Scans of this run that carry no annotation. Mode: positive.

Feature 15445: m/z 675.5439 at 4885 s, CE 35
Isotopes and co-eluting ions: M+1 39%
# abundant [50-100%]
657.5439
# less abundant [15-50%]
640.2136 505.5126
# low abundance [0-15%]
643.4651 632.0598 629.6686 615.4124 598.2153 590.1647 589.0425 579.7897 540.2199 449.7133 445.4378 418.2993 390.9127 362.4306 348.0851 339.3992 313.3165 264.1978 245.0733

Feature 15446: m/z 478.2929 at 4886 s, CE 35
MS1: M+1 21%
# abundant [50-100%]
460.2726
# less abundant [15-50%]
337.2676
# low abundance [0-15%]
442.4607 436.4198 417.1010 361.2800 340.9851 263.2684

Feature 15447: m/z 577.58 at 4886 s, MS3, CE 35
# abundant [50-100%]
265.2158
# less abundant [15-50%]
503.9178 247.1739 239.0474 219.3053
# low abundance [0-15%]
560.0640 523.6336 521.6630 503.3036 502.6029 385.1490 352.1850 321.1475 303.5472 293.2966 267.2937 239.7068 237.4694 203.1770 179.0776

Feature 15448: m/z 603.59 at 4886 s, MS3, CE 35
# abundant [50-100%]
265.2778
# less abundant [15-50%]
339.3381 321.3429
# low abundance [0-15%]
529.5743 511.6365 340.3267 319.3734 303.2663 285.5535 278.9548 247.3385 246.6728 191.1527 186.9469 175.1571 173.3243

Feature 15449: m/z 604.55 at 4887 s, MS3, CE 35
# abundant [50-100%]
385.1487 266.3282 265.3062
# less abundant [15-50%]
340.2395 339.3798 322.4767 248.4204
# low abundance [0-15%]
548.6780 530.4249 422.9921 324.5488 247.4970 245.4444 224.6928 217.3602 205.1543 191.8570 191.0945

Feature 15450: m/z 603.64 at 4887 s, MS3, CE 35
# abundant [50-100%]
266.6902 265.2770
# less abundant [15-50%]
247.3977
# low abundance [0-15%]
231.2417

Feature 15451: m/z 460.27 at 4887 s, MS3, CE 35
# abundant [50-100%]
417.2054 263.2556
# less abundant [15-50%]
442.1344 393.4406 361.0609 335.2204 321.2621 304.5193 279.1915 245.4236 167.2128

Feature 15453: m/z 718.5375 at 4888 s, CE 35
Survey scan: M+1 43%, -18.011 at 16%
# abundant [50-100%]
577.5674
# low abundance [0-15%]
576.9155

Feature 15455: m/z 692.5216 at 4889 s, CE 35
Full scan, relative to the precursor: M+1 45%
# abundant [50-100%]
551.5594
# less abundant [15-50%]
550.8915

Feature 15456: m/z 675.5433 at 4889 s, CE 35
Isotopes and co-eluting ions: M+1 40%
# abundant [50-100%]
657.5418 614.1465
# less abundant [15-50%]
598.7349 484.2155 434.3884 383.1470 362.2872

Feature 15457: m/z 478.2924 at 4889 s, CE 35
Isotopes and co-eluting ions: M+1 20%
# abundant [50-100%]
460.2508 337.3737
# low abundance [0-15%]
416.9944 327.7701 306.2751 285.0438

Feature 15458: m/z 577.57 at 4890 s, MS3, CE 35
# abundant [50-100%]
265.2869
# less abundant [15-50%]
503.4938 303.7247 285.4135 239.2411 169.2735 164.9267
# low abundance [0-15%]
354.1151 321.6112 319.2470 307.8040 246.8482 221.0923 191.3150

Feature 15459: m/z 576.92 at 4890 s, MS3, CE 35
# abundant [50-100%]
239.0700
# less abundant [15-50%]
503.6585 265.1065 247.1146 236.9641
# low abundance [0-15%]
521.5724 321.3334 314.4494 311.3845 293.1677 266.9290 256.9930 249.1381

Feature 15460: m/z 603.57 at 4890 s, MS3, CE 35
# abundant [50-100%]
339.4698 265.1765 247.0483
# less abundant [15-50%]
529.5579
# low abundance [0-15%]
337.4605 321.3194 211.8756

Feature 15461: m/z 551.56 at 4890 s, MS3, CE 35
# abundant [50-100%]
267.0778 239.2207
# less abundant [15-50%]
297.2381 221.2621
# low abundance [0-15%]
295.1081 286.9009 269.3368 210.9042

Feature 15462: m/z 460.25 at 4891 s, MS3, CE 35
# abundant [50-100%]
417.1260
# less abundant [15-50%]
362.6071 277.0496 263.4022 262.7958
# low abundance [0-15%]
442.2906 382.1629 348.4776 334.2965 307.0573 245.4786

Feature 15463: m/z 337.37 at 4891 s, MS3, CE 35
# abundant [50-100%]
319.4406 245.3468
# less abundant [15-50%]
165.0740 146.8630 130.9551 118.9295
# low abundance [0-15%]
301.4995 289.3172 263.5429 223.1019 191.1783 186.9850 180.8590 176.9470 175.3199 151.0019 149.0236 137.3450 132.9277 123.0253 109.2879 106.8824

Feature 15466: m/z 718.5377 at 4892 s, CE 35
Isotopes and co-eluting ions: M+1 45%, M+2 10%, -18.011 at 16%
# abundant [50-100%]
578.6558 577.5618
# low abundance [0-15%]
644.2244

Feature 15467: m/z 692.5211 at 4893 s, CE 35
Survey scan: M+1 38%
# abundant [50-100%]
551.4886
# low abundance [0-15%]
550.6832

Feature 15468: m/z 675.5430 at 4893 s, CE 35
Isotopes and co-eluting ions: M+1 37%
# abundant [50-100%]
657.3736
# less abundant [15-50%]
584.9275
# low abundance [0-15%]
658.2548 639.9835 589.8561 587.6037 586.5660 554.2797 527.2300 505.2910 495.5786 446.4600 433.1245 419.2293 363.3241 341.1969 339.2662 323.7798

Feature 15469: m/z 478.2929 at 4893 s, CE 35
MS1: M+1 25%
# abundant [50-100%]
460.2971 337.3268
# low abundance [0-15%]
468.8302 417.0270 383.3539 378.3816 372.3078 263.2284

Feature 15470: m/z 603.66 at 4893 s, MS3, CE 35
# abundant [50-100%]
339.3458 321.5189 265.3086 247.3313
# less abundant [15-50%]
529.4556 527.3446 371.8458
# low abundance [0-15%]
547.8085

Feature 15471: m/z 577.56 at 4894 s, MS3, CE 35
# abundant [50-100%]
342.4175 265.3870
# less abundant [15-50%]
503.6288 191.4371
# low abundance [0-15%]
247.2985

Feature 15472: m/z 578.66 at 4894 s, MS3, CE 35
# abundant [50-100%]
314.3510 266.3190
# less abundant [15-50%]
504.6763 504.0472 377.3048 265.2764 240.1829
# low abundance [0-15%]
399.9487 391.4072 307.4001 247.1457 239.2390 220.2065

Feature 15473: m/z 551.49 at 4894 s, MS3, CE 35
# abundant [50-100%]
238.9262
# less abundant [15-50%]
477.7577 389.6479 295.5195 285.0081 267.3432 211.1440
# low abundance [0-15%]
312.7931

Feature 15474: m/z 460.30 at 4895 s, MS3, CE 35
# abundant [50-100%]
417.1469 337.6310 306.2270 263.1943
# less abundant [15-50%]
442.5002 361.2379 343.3343 276.9139
# low abundance [0-15%]
252.8607 155.2120

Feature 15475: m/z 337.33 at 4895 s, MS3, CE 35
# abundant [50-100%]
245.2284 177.3548 160.9800
# less abundant [15-50%]
243.2308 235.3622 187.0652 163.2897
# low abundance [0-15%]
277.0710 261.5764 175.3405 137.1397 134.9861 108.9672

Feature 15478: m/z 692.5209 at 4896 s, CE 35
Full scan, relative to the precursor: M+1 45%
# abundant [50-100%]
551.5138

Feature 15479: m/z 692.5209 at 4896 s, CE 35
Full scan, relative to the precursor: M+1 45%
# abundant [50-100%]
552.4798
# less abundant [15-50%]
551.5365
# low abundance [0-15%]
684.3575 602.3807 580.6644 564.7209

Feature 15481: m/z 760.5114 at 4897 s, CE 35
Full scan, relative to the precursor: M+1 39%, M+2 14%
# abundant [50-100%]
575.5943
# less abundant [15-50%]
742.7032
# low abundance [0-15%]
743.4636 729.8767 726.5967 717.6458 654.9803 639.3201 632.6995 493.6001 417.1602

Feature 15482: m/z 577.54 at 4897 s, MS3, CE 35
# abundant [50-100%]
265.3844
# less abundant [15-50%]
247.2902 239.3939
# low abundance [0-15%]
521.7374 495.5389 485.4924 323.1418 221.2703 164.9668

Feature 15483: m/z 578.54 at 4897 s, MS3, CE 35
# abundant [50-100%]
265.1535
# less abundant [15-50%]
504.9662 266.2946 247.3052 238.9878 237.2306
# low abundance [0-15%]
503.6910 473.0767 353.4872 303.0489 223.4528

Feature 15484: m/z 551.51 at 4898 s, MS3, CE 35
# abundant [50-100%]
239.1814 211.1963
# less abundant [15-50%]
315.4400 314.4648 269.6782 267.3141
# low abundance [0-15%]
532.6373 313.4813 311.3304 266.4497 199.0253

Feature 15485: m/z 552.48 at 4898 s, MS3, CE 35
# abundant [50-100%]
240.1504 146.0563

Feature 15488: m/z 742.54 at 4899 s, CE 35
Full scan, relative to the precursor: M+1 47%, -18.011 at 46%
# abundant [50-100%]
601.4974
# low abundance [0-15%]
724.3721 366.2112

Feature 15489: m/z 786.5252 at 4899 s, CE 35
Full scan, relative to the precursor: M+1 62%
# abundant [50-100%]
601.5893
# low abundance [0-15%]
768.5949 750.4694 700.9393 685.4694 521.8941 466.0092 341.4012 206.8375

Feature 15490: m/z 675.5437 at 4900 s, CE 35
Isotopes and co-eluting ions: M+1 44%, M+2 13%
# abundant [50-100%]
658.8392 657.7558 641.1342 323.0092
# less abundant [15-50%]
639.8356 594.5151 575.8224 535.4240 524.6157 515.2762 420.3120 350.2813 295.2955 269.2436 246.1021 224.1917 214.1586
# low abundance [0-15%]
642.3122 619.7307 588.0807 530.2292 471.4196

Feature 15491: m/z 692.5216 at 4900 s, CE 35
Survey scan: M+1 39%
# abundant [50-100%]
552.6046 551.5231
# low abundance [0-15%]
675.3533 484.8504

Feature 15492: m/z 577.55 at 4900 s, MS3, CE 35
# abundant [50-100%]
361.5437 297.5216 265.6216 247.5749 239.2042 205.1103
# less abundant [15-50%]
293.5678 157.6625

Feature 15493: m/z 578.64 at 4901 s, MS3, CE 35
# abundant [50-100%]
238.6291
# less abundant [15-50%]
324.6175 322.2630 267.1113 266.3647 265.1952 248.0404 237.1342 191.0170
# low abundance [0-15%]
504.3782 321.4853 304.5135 239.2761 222.1859 166.3118

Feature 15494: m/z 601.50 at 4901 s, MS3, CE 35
# abundant [50-100%]
341.2279 339.3807 319.1674 317.4464 201.1147
# less abundant [15-50%]
509.4959 337.4300 266.9318 265.6111 264.9174 261.0811 249.4695 247.2027 245.1938 199.0790 188.2717
# low abundance [0-15%]
545.3892 243.6329

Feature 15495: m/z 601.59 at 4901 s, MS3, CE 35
# abundant [50-100%]
583.7426 525.6326 341.1862 317.2193 265.5083 245.3971
# less abundant [15-50%]
499.3801 467.3657 387.9390 343.4894 319.3996 283.2962
# low abundance [0-15%]
313.3424

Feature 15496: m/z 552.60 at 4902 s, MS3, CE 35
# abundant [50-100%]
298.9441 238.9945

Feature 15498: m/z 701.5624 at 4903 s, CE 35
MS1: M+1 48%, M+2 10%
# abundant [50-100%]
364.3431
# less abundant [15-50%]
684.1060 683.0674 365.2526
# low abundance [0-15%]
684.7863 667.4371 652.3120 624.7864 576.6108 560.2896 519.5175 471.3328 404.3820 362.4052 337.3893

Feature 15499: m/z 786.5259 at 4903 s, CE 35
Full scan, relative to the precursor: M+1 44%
# abundant [50-100%]
601.5115
# low abundance [0-15%]
769.5487 504.2169 283.2366

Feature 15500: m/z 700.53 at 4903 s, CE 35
# abundant [50-100%]
364.4387
# less abundant [15-50%]
337.3394
# low abundance [0-15%]
683.3308 682.4274 575.3425 551.4772 521.0488 470.2354 418.2245 266.2185

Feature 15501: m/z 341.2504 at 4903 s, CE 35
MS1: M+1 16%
# abundant [50-100%]
323.2587
# low abundance [0-15%]
305.1507 247.2742 217.2342 161.1306 135.0276

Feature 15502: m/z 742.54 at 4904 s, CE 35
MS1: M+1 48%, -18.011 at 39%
# abundant [50-100%]
601.5591
# low abundance [0-15%]
508.2970

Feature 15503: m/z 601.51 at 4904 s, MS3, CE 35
# abundant [50-100%]
263.3568
# less abundant [15-50%]
341.3300 338.5029 319.3560 317.1807 265.3714 247.3799 189.3831 185.1725 179.3349

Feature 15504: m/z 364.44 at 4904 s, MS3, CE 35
# abundant [50-100%]
266.3853

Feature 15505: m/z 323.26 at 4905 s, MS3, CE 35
# abundant [50-100%]
305.1769
# less abundant [15-50%]
295.3296 249.2350 247.2440 245.2321 168.9559 135.1708
# low abundance [0-15%]
287.1793 281.3137 267.1467 239.2485 229.3478 225.3864 205.1613 197.2074 195.1834 182.9702 165.0670 149.1100 140.9128 120.7969 109.0779

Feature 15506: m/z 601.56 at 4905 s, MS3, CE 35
# abundant [50-100%]
339.2770 337.5834
# less abundant [15-50%]
527.6494 509.5189 341.3338 321.2491 319.4431 263.4724 245.2113 235.2545
# low abundance [0-15%]
327.7385 279.3326 275.3414 264.6074 187.3119

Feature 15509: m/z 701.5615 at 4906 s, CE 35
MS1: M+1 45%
# abundant [50-100%]
364.3210
# less abundant [15-50%]
365.3695 337.3279
# low abundance [0-15%]
683.7200 682.8309 658.2923 634.1213 576.7481 362.3626 338.3502

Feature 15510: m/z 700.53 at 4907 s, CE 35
# abundant [50-100%]
364.3561
# less abundant [15-50%]
682.5063 337.3290
# low abundance [0-15%]
683.2309 575.5840 559.4363 547.2967 509.3450 460.3334 388.2814 362.2475

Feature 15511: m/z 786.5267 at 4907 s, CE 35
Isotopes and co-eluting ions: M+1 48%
# abundant [50-100%]
601.6546
# low abundance [0-15%]
718.9921 688.6846 605.1313 600.4555 569.6879

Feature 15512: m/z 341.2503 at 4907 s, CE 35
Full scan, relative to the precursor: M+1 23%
# abundant [50-100%]
323.3955
# low abundance [0-15%]
305.3367 299.3222 247.2994 189.0599 175.1846

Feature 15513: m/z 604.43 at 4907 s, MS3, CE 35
# abundant [50-100%]
266.3446 265.3255
# less abundant [15-50%]
548.6738 530.4974 339.1282 321.4132
# low abundance [0-15%]
547.8449 545.5406 340.3759 325.7145 304.2326 280.4837 248.3639 247.1690 221.9420

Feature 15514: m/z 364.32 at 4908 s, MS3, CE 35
# abundant [50-100%]
266.3898

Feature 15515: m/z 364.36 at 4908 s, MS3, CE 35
# abundant [50-100%]
266.3995

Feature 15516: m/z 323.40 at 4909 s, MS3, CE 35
# abundant [50-100%]
305.3111
# less abundant [15-50%]
295.2754 287.2570 281.2715 247.3179 245.1839 241.2172 183.1436 169.0633
# low abundance [0-15%]
267.0531 257.3216 253.0685 209.2759 205.2746 177.2513 175.0715 171.0152 163.1639 154.9460 137.1839 121.0809 109.2084

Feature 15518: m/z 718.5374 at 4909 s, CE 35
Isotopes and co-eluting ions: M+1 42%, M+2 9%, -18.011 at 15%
# abundant [50-100%]
577.5005

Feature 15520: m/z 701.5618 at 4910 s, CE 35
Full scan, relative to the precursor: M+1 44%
# abundant [50-100%]
364.2801
# less abundant [15-50%]
683.6694 365.2580 337.3990
# low abundance [0-15%]
684.8150 576.3325 551.8681 390.2031 355.7115 338.3855

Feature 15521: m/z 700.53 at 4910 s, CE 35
# abundant [50-100%]
364.3978
# less abundant [15-50%]
337.2776
# low abundance [0-15%]
683.1132 682.1503 602.1332 575.2680

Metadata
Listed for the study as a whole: food metagenome, blank sample
Mass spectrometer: LTQ-FT (Thermo Fisher Scientific)
Sample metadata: organism: food metagenome; food: Cheeses (processed)
Project: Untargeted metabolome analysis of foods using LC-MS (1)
